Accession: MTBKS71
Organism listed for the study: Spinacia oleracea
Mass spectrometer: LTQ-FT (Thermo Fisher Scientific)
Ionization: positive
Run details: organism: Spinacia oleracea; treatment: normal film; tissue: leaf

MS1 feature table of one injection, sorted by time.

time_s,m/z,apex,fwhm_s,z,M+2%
1219,691.074,2.6e4,17,-,-
1219,648.169,2.2e4,21,-,-
1219,1123.683,2.0e4,41,1,34
1219,789.796,1.9e4,13,-,-
1219,706.182,1.5e4,19,-,-
1219,492.202,1.3e4,19,-,-
1219,308.001,1.2e4,19,-,-
1219,965.397,8.9e3,8,-,-
1219,864.000,8.6e3,17,-,-
1221,691.063,2.2e4,15,-,-
1221,411.129,1.8e4,8,-,-
1221,1171.511,1.5e4,8,-,-
1221,833.322,1.0e4,8,-,-
1223,379.039,2.6e4,429,1,37
1223,657.168,2.3e4,6,-,-
1223,598.234,1.1e4,15,-,-
1223,541.282,1.0e4,25,-,-
1225,1139.656,1.6e4,33,-,-
1225,309.998,1.0e4,58,-,-
1225,266.233,1.0e4,40,-,-
1227,778.598,1.1e4,38,-,-
1229,906.385,3.3e4,8,-,-
1229,691.038,2.1e4,15,-,-
1229,614.252,1.8e4,17,-,-
1229,789.751,1.6e4,12,-,-
1229,921.366,1.5e4,10,-,-
1229,875.211,1.2e4,8,-,-
1229,502.573,1.1e4,10,-,-
1229,460.694,9.5e3,6,-,-
1230,538.287,2.0e4,10,-,-
1230,536.228,1.5e4,10,-,-
1230,308.001,1.4e4,23,-,-
1230,521.260,1.0e4,15,-,-
1232,614.263,2.0e4,17,-,-
1232,1105.643,1.1e4,8,-,-
1232,502.582,1.1e4,17,-,-
1232,425.262,1.0e4,17,-,-
1232,266.233,1.0e4,18,-,-
1234,394.887,1.2e4,43,-,-
1234,460.698,1.1e4,8,-,-
